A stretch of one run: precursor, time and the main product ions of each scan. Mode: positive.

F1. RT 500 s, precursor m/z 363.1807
81.0701  20
107.0856  23
119.0858  22
157.1016  22
159.1177  24
183.1163  20
187.1118  20
225.1271  20
243.1377  24
257.1535  21
285.1483  30
299.1638  22
303.1594  28
317.1749  23
331.1542  26
345.1693  33
345.2062  23
363.1786  100

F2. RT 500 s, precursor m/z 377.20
105.0701  19
107.0856  23
109.0649  17
119.0854  19
145.1012  24
157.1015  25
239.1445  21
257.1535  22
267.1380  17
281.1516  18
299.1639  22
313.1801  21
317.1759  19
327.1591  20
331.1906  19
341.1750  19
359.1855  33
377.1950  100

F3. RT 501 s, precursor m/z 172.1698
109.1014  4
116.1072  18
130.1592  17
148.9771  1
172.1699  100

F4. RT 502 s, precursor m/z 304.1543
147.0442  100
149.0599  11
173.0600  5
223.1122  52
241.1226  56
269.1173  32
287.1278  65
304.1560  7

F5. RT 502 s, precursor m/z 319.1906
93.0701  20
95.0857  14
107.0857  19
121.0650  14
121.1012  23
133.1017  13
145.1014  46
157.1016  16
159.1169  13
163.1121  46
171.1171  13
181.1222  17
185.1324  13
227.1434  13
273.1848  13
283.1696  32
301.1791  89
319.1908  100

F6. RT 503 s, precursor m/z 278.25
163.1119  4
233.1903  100
278.2480  47

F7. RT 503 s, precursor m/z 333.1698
81.0701  19
107.0856  18
119.0857  16
121.1014  16
125.0963  20
133.1013  20
135.0804  16
145.1014  22
157.1009  16
159.1170  20
171.1169  18
213.1274  18
255.1381  17
273.1488  17
287.1644  19
315.1587  25
315.1956  29
333.1683  100

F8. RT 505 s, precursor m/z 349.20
95.0857  40
107.0858  33
109.0649  33
119.0857  38
133.1013  37
145.1016  36
157.1008  33
159.1172  34
183.1167  34
197.1330  34
229.1221  43
243.1384  37
253.1607  34
257.1540  33
271.1335  35
271.1699  45
331.1903  70
349.2007  100

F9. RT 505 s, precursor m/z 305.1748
95.0856  18
107.0857  25
119.0858  19
121.1012  18
145.1013  25
157.1016  27
159.1169  28
171.1171  20
185.1324  19
199.1484  19
213.0917  30
227.1438  17
241.1588  21
245.1536  23
259.1688  28
269.1537  20
287.1643  49
305.1741  100

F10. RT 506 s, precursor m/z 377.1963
86.0965  18
93.0701  23
95.0855  20
107.0857  26
109.0651  19
123.0805  18
145.1010  18
157.1017  20
159.1164  18
271.1705  18
281.1531  22
299.1636  34
327.1588  19
331.1891  19
341.1751  28
345.1696  18
359.1859  43
377.1949  100

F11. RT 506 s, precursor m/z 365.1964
81.0703  35
93.0700  33
105.0702  30
107.0857  43
109.0651  31
119.0854  32
133.1012  34
145.1013  33
157.1011  40
159.1171  38
273.1493  31
287.1647  37
301.1803  30
329.1746  31
333.1698  36
347.1854  51
347.2592  37
365.1950  100

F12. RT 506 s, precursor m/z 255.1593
95.0856  5
109.1013  17
125.0962  5
135.0806  5
137.0962  6
139.0755  12
149.1327  12
151.1483  11
167.1432  8
191.1432  4
195.1382  100
255.1595  9

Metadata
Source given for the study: environmental samples
Mass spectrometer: Q Exactive
Extract: solid-phase extraction (PPL)
Setting: coral reef, Moorea
Material: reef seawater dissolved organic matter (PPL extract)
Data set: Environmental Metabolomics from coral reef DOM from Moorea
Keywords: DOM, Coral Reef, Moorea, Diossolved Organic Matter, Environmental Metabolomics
